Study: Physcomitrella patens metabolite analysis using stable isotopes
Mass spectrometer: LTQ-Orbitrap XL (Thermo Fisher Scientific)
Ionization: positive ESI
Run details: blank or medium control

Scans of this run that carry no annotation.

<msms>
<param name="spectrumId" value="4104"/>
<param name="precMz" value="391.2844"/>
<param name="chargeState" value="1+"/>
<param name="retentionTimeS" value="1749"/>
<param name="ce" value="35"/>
<mzs>149.0973 167.1393 278.9503 328.1589 341.2365 342.3376 350.1660 355.9161 359.1855 373.1207</mzs>
<intensities>10000 2413 3193 229 175 400 163 104 292 473</intensities>
</msms>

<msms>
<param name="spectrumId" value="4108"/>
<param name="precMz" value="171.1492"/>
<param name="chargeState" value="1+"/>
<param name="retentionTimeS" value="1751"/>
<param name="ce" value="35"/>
<mzs>89.1232 111.1202 130.1178 143.0143 153.0800 158.8467</mzs>
<intensities>10000 119 541 156 475 105</intensities>
</msms>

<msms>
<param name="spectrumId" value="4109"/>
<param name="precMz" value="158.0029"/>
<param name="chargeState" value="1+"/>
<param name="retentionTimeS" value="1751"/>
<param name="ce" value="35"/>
<mzs>107.1082 117.0367</mzs>
<intensities>2654 10000</intensities>
</msms>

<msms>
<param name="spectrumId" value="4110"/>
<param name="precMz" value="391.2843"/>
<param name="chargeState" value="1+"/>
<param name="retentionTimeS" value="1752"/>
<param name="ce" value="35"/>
<mzs>149.0786 167.0144 169.0943 258.2077 259.7801 260.9709 278.2632 278.9942 305.3099 309.2414 328.1115 341.4166 342.2102 345.1708 345.8545 354.8337 355.8596 372.7990</mzs>
<intensities>10000 2045 101 111 542 378 470 2030 109 156 374 163 529 140 121 100 242 251</intensities>
</msms>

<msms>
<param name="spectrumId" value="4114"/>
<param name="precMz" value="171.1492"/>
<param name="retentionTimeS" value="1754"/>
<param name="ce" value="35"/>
<mzs>89.9713 93.0623 100.0985 112.0206 130.1618 135.1010 139.0933 139.8382 143.0755 150.1907 153.1470 156.1816 161.9055</mzs>
<intensities>837 239 125 228 8774 1156 178 328 2323 1367 10000 1212 720</intensities>
</msms>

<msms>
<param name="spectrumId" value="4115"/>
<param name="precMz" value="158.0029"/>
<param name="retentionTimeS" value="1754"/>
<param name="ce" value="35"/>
<mzs>107.0460 114.0439 117.0308</mzs>
<intensities>2374 159 10000</intensities>
</msms>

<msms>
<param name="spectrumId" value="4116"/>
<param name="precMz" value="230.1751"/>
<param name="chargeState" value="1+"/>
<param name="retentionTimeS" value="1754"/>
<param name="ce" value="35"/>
<mzs>212.1434</mzs>
<intensities>10000</intensities>
</msms>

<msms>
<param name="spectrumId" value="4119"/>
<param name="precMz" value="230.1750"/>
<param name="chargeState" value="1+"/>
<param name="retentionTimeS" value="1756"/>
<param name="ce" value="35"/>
<mzs>188.9686 212.1451</mzs>
<intensities>135 10000</intensities>
</msms>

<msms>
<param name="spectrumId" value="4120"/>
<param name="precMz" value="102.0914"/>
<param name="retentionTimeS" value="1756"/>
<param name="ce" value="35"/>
<mzs>60.1973 61.2718 74.1960 81.6553 85.2717 90.3762 99.3097</mzs>
<intensities>6870 185 1274 10000 302 3711 133</intensities>
</msms>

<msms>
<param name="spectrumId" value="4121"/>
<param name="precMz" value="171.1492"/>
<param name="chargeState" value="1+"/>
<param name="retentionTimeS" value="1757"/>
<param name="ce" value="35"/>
<mzs>77.0884 83.0836 89.9552 107.1275 109.1049 113.1088 126.9159 129.9729 140.9350 143.1361 150.0407 150.9042 153.1093 155.9939</mzs>
<intensities>751 1259 228 103 469 1326 771 10000 260 1648 2529 457 7285 112</intensities>
</msms>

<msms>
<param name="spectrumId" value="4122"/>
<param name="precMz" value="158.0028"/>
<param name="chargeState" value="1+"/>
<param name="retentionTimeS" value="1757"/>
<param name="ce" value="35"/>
<mzs>107.0413 114.1210 117.0166</mzs>
<intensities>2522 139 10000</intensities>
</msms>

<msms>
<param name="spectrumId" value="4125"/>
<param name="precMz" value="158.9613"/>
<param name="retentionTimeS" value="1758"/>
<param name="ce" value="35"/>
<mzs>97.0525 101.0653 107.0900 114.9657 117.0179 118.0184 129.0831 137.9988</mzs>
<intensities>10000 352 147 2043 524 698 806 132</intensities>
</msms>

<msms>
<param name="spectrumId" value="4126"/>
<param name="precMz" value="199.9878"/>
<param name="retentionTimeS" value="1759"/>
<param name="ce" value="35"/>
<mzs>100.1304 158.9576 177.0487 181.1897</mzs>
<intensities>235 10000 289 111</intensities>
</msms>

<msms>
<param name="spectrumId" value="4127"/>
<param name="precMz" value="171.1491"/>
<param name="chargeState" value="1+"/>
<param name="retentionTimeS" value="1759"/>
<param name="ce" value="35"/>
<mzs>106.9839 109.1096 113.0479 125.0854 126.1304 127.0617 130.0637 135.1147 143.1802 148.0131 150.0635 151.0839 157.9166 159.0974 162.0182 167.9431</mzs>
<intensities>553 601 1302 1860 257 790 4910 1858 1343 587 10000 226 760 689 991 162</intensities>
</msms>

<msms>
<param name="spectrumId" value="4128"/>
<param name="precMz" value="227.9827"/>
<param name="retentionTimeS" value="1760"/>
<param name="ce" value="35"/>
<mzs>186.9790 209.0392 210.2347</mzs>
<intensities>10000 138 110</intensities>
</msms>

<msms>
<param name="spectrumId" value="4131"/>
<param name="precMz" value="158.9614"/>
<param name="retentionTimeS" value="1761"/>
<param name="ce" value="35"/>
<mzs>97.0181 101.0414 107.0226 115.0297 117.0235 118.0353 128.9626 138.0653</mzs>
<intensities>10000 319 249 1832 847 738 802 161</intensities>
</msms>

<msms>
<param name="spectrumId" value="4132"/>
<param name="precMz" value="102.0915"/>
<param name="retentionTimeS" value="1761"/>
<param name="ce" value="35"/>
<mzs>60.1697 74.1898 81.6968 85.1355 89.7271 90.4642 99.3291</mzs>
<intensities>5059 1069 10000 291 219 3413 185</intensities>
</msms>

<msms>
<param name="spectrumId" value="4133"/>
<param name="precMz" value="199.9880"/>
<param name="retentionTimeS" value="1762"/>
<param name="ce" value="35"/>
<mzs>158.9741 176.9067</mzs>
<intensities>10000 271</intensities>
</msms>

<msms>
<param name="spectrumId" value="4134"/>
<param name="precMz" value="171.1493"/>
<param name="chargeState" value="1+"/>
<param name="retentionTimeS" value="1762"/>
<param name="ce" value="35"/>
<mzs>89.9433 94.0694 94.9391 111.0922 113.0574 114.9966 125.1269 126.8365 129.1063 130.1123 135.1692 137.1508 141.0388 143.0978 150.1614 153.1533 156.0142 162.1224</mzs>
<intensities>569 299 437 961 231 572 1317 427 2278 10000 1134 525 514 274 5698 8213 230 1558</intensities>
</msms>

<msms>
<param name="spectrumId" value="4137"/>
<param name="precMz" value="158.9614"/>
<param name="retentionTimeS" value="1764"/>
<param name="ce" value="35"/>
<mzs>97.0341 100.9479 114.9562 117.0321 118.0969 129.0401</mzs>
<intensities>10000 326 2113 362 814 834</intensities>
</msms>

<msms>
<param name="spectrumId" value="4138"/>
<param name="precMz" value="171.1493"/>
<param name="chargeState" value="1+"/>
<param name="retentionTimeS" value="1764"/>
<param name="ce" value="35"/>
<mzs>72.0898 73.0036 76.9142 83.9691 101.0401 110.0475 126.0483 130.0906 134.9797 143.0227 150.1502 150.8061 153.1005</mzs>
<intensities>10000 696 125 121 626 203 122 4209 754 886 857 205 4292</intensities>
</msms>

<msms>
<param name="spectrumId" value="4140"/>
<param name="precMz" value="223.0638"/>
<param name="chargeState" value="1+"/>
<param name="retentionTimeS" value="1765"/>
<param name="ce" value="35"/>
<mzs>193.0858 207.0560 209.0856</mzs>
<intensities>121 10000 1043</intensities>
</msms>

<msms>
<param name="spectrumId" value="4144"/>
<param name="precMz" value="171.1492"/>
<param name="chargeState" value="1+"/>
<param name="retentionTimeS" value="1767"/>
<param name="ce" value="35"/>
<mzs>97.0947 98.0141 101.0400 108.9395 111.0563 114.9844 125.0971 127.1497 129.9515 135.1537 141.0919 142.1484 143.1869 150.1409 150.8488 157.1799 162.1359 163.1402</mzs>
<intensities>235 231 696 964 441 426 1495 507 10000 2908 679 686 1190 2168 166 566 763 244</intensities>
</msms>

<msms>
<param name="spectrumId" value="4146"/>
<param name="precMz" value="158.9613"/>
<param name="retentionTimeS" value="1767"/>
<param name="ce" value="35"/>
<mzs>97.0722 101.0612 107.1046 113.0853 114.9423 117.0464 118.0926 129.0677 138.0461</mzs>
<intensities>10000 352 211 196 1871 897 1082 777 191</intensities>
</msms>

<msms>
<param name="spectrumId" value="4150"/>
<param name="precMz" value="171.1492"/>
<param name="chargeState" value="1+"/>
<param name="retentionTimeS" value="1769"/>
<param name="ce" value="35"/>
<mzs>66.9669 73.0542 79.0423 81.0010 91.8848 97.0952 99.1347 113.1330 115.0922 125.1508 127.1665 130.1136 142.9832 148.0883 150.0354 153.1458 155.0215 156.1521</mzs>
<intensities>194 3591 302 296 807 197 1300 486 313 684 970 10000 1747 701 2524 9888 317 686</intensities>
</msms>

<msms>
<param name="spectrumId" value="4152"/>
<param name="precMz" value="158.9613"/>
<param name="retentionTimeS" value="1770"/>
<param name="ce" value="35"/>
<mzs>97.0292 101.1209 107.1023 113.0503 114.0881 114.9897 117.0600 118.0983 129.1170</mzs>
<intensities>10000 326 253 215 102 1733 851 1009 701</intensities>
</msms>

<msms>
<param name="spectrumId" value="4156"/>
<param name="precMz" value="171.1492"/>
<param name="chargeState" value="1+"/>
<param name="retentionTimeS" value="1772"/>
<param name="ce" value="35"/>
<mzs>89.1098 130.1482 135.0575 143.1436 153.0689</mzs>
<intensities>10000 238 127 132 477</intensities>
</msms>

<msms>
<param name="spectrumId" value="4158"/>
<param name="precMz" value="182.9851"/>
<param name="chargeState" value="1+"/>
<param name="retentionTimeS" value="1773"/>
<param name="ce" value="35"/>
<mzs>123.1413 138.0750 139.0847 142.0502 155.0316 159.9432</mzs>
<intensities>569 246 1108 10000 141 217</intensities>
</msms>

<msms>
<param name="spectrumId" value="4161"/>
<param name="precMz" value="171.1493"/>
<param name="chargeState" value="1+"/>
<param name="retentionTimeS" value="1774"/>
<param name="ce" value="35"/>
<mzs>67.0912 95.1187 97.0816 107.1464 112.0264 114.9320 125.1597 130.1307 140.8253 141.9197 142.9855 147.1490 150.0334 153.1565 158.9689</mzs>
<intensities>145 1338 513 341 397 321 985 5991 425 309 2316 307 842 10000 382</intensities>
</msms>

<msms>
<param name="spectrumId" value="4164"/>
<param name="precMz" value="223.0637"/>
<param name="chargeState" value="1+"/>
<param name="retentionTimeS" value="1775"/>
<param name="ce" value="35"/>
<mzs>205.0305 207.0646 209.0424</mzs>
<intensities>242 10000 811</intensities>
</msms>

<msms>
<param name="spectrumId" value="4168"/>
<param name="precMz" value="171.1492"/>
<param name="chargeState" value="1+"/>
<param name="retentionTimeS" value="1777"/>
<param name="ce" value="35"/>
<mzs>83.0829 89.9522 96.9722 101.1155 113.0381 114.9452 127.1134 130.0938 135.1654 143.0333 147.9584 153.1738 154.1245 155.9849 158.9559 161.9553</mzs>
<intensities>632 381 490 1886 719 676 287 7305 2404 1243 729 10000 139 607 987 323</intensities>
</msms>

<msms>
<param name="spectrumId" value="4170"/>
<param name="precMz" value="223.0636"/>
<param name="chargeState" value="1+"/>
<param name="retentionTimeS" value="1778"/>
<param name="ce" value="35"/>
<mzs>205.1488 207.0706 209.0042</mzs>
<intensities>266 10000 937</intensities>
</msms>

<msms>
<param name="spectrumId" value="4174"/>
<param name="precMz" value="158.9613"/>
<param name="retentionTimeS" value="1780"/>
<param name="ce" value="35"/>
<mzs>97.0366 101.0953 114.1258 115.1045 116.9842 118.0459 129.0821 137.9781</mzs>
<intensities>10000 263 213 2119 645 862 942 208</intensities>
</msms>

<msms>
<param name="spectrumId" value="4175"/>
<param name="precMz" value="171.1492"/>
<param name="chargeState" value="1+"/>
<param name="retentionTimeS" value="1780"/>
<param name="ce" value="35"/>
<mzs>72.0953 76.9960 101.1396 108.9542 125.1005 126.1692 129.0178 130.1200 135.1783 141.0520 142.9801 150.1080 151.0429 154.0673 155.1410</mzs>
<intensities>10000 118 578 564 574 217 715 2898 816 344 687 408 138 121 281</intensities>
</msms>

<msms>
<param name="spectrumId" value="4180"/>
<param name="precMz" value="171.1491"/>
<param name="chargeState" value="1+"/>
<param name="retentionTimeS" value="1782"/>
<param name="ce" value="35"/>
<mzs>99.1095 111.1449 113.0405 127.0235 128.0351 130.0600 130.8673 135.1032 141.0247 147.8697 150.1567 150.9834 153.1589 155.8832</mzs>
<intensities>309 1533 357 1080 179 7847 186 1874 1086 389 1466 179 10000 445</intensities>
</msms>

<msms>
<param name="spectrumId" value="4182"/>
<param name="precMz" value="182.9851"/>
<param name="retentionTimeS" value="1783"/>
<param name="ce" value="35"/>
<mzs>123.1434 138.1046 139.0206 141.9759 155.1246 159.8298 162.1113 165.1682</mzs>
<intensities>413 110 806 10000 208 171 100 360</intensities>
</msms>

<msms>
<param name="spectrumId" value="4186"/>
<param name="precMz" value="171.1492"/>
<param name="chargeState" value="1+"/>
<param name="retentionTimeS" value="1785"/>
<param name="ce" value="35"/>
<mzs>61.0491 91.9360 101.1205 111.1026 111.8672 113.1431 114.0511 125.1375 129.1685 130.0716 133.0229 143.1612 149.0607 153.1116 154.0050 156.1851</mzs>
<intensities>227 161 1243 1992 282 906 325 706 2903 10000 761 1356 105 9438 782 705</intensities>
</msms>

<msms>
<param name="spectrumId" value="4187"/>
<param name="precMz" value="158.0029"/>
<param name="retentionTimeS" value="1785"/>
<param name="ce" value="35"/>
<mzs>107.0445 114.1006 117.0434</mzs>
<intensities>2384 183 10000</intensities>
</msms>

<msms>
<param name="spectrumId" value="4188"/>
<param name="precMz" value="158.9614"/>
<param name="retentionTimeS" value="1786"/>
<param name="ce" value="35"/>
<mzs>97.0574 100.9736 107.0441 113.0792 114.9978 117.1440 118.0506 129.0819 138.1308</mzs>
<intensities>10000 304 121 134 1823 467 795 801 266</intensities>
</msms>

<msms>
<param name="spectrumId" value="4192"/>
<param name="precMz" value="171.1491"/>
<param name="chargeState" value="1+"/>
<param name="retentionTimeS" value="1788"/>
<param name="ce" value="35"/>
<mzs>89.1019 129.1134 130.0837 153.1702</mzs>
<intensities>10000 159 396 477</intensities>
</msms>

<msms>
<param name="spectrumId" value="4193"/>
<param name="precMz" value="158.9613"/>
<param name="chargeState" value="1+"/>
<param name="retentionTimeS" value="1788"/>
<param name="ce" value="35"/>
<mzs>97.0252 101.0956 107.1230 113.1220 115.0113 116.9970 118.0618 128.9671 138.1269</mzs>
<intensities>10000 374 251 105 1962 756 1026 784 265</intensities>
</msms>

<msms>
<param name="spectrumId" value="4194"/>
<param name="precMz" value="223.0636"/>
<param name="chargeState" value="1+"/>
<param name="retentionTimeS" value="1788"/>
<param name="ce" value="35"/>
<mzs>205.2265 207.0699 209.0402</mzs>
<intensities>221 10000 1163</intensities>
</msms>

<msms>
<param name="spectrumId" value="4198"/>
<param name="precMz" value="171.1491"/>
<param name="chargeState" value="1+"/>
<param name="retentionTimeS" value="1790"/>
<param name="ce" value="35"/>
<mzs>77.0830 83.0448 111.0357 113.0367 114.0211 125.1423 129.8868 133.0531 135.8540 141.1225 143.0538 148.0790 150.0943 151.0587 153.1506 154.1269 156.0376 161.8133</mzs>
<intensities>273 387 2487 399 491 1004 10000 216 288 135 1598 174 1223 426 9556 521 996 614</intensities>
</msms>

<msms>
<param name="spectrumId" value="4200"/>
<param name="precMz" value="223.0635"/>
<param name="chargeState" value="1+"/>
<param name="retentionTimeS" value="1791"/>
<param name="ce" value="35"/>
<mzs>205.2258 207.0578 209.0386</mzs>
<intensities>174 10000 1047</intensities>
</msms>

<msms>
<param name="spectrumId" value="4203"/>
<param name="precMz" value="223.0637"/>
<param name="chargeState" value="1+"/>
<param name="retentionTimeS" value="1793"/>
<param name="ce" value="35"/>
<mzs>205.2255 207.0434 209.0307</mzs>
<intensities>154 10000 1002</intensities>
</msms>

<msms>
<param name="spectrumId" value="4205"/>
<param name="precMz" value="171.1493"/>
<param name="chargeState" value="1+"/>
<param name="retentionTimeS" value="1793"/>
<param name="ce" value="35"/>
<mzs>105.0280 113.1488 123.1634 126.1025 129.1152 130.0517 135.0976 141.0216 143.1282 148.0468 158.9466 161.9236 163.1375</mzs>
<intensities>372 927 118 617 2949 10000 2922 349 1616 621 1161 525 628</intensities>
</msms>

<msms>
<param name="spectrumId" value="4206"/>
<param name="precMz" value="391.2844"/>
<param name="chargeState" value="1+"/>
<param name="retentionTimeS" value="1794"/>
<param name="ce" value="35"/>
<mzs>149.1422 166.9864 258.8576 259.7248 279.0861 299.0343 328.0139 335.2526 341.2087 342.2743 349.7518 350.8260 356.3912 359.9811 373.0559 374.1711</mzs>
<intensities>10000 2979 190 323 3445 177 145 108 296 952 330 143 164 231 603 195</intensities>
</msms>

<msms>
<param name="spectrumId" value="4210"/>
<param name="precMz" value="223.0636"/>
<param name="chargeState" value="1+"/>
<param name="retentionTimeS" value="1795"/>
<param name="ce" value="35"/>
<mzs>205.2338 207.1113 209.0713</mzs>
<intensities>190 10000 1139</intensities>
</msms>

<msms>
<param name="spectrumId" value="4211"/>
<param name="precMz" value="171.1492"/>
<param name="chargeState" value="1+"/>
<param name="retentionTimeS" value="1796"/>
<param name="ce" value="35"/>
<mzs>89.9494 111.0606 111.9731 114.1005 125.1417 126.0575 129.1166 130.1417 135.1560 141.1473 149.8624 156.1854</mzs>
<intensities>826 2434 543 510 1527 528 4680 10000 3401 1095 3596 756</intensities>
</msms>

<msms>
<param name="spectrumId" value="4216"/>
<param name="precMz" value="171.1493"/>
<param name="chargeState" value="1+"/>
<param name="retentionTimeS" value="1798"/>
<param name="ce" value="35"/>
<mzs>89.1257 111.0380 130.0325 153.2002</mzs>
<intensities>10000 111 657 500</intensities>
</msms>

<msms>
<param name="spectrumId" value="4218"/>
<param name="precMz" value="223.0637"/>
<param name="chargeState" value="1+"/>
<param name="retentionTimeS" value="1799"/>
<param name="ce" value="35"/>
<mzs>193.1396 205.1856 207.0466 209.0762</mzs>
<intensities>113 226 10000 1116</intensities>
</msms>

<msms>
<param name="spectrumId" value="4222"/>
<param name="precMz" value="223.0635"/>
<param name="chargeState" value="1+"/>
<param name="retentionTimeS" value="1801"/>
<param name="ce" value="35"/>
<mzs>193.1157 205.2588 207.0882 209.1111</mzs>
<intensities>112 209 10000 1010</intensities>
</msms>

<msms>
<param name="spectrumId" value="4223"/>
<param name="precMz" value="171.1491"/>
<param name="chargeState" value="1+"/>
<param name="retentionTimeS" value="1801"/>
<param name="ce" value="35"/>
<mzs>73.0539 107.1109 111.1165 123.9875 125.1630 126.1176 127.1147 130.1611 141.9100 143.0486 147.9691 149.9966 150.8642 153.0508 154.2016 156.1680 162.2124 163.0516</mzs>
<intensities>3379 305 605 313 1998 672 884 7739 500 2185 922 1669 445 10000 1058 501 1021 1254</intensities>
</msms>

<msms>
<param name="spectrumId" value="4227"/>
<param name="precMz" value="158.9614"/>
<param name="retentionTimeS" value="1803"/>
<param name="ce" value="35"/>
<mzs>71.0831 97.0559 101.0348 107.0894 114.9718 117.0791 118.1275 129.0374 138.0257</mzs>
<intensities>100 10000 344 126 1899 534 665 779 124</intensities>
</msms>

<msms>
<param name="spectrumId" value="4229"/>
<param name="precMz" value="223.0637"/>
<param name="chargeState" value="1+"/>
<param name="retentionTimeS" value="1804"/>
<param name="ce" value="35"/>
<mzs>205.2790 207.1062 209.1015</mzs>
<intensities>149 10000 990</intensities>
</msms>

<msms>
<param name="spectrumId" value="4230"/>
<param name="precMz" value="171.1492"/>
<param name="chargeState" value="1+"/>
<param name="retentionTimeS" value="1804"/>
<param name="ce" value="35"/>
<mzs>77.0088 94.9818 109.1440 111.0918 115.0448 125.0274 130.0387 135.1319 138.9212 144.0879 144.9153 148.1847 150.1739 151.0649 153.1936 156.0838</mzs>
<intensities>150 192 1267 1914 343 1086 6982 1293 208 611 199 616 1714 434 10000 243</intensities>
</msms>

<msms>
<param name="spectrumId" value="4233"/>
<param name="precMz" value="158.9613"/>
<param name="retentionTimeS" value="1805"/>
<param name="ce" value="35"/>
<mzs>97.0390 101.0294 115.0971 117.1072 118.0663 128.9714 138.0754</mzs>
<intensities>10000 332 1865 392 653 773 122</intensities>
</msms>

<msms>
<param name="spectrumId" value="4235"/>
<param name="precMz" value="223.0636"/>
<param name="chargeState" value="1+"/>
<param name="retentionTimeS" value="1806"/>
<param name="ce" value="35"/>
<mzs>205.1325 207.0569 209.0092</mzs>
<intensities>190 10000 969</intensities>
</msms>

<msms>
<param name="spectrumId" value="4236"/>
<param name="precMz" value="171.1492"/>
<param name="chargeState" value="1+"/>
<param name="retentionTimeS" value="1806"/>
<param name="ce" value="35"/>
<mzs>81.0999 97.1181 113.1051 114.8738 125.0829 129.0938 130.1043 139.1554 143.0228 147.8960 150.0427 153.1759 159.0771 161.8545 162.8559</mzs>
<intensities>228 665 574 466 552 1132 4636 157 1217 109 10000 3496 607 503 333</intensities>
</msms>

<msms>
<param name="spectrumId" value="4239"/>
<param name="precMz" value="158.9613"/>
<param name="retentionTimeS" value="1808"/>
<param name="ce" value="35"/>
<mzs>97.0452 100.9802 107.0174 115.0038 117.0493 118.0778 128.9970 138.0171</mzs>
<intensities>10000 367 223 1914 854 682 905 217</intensities>
</msms>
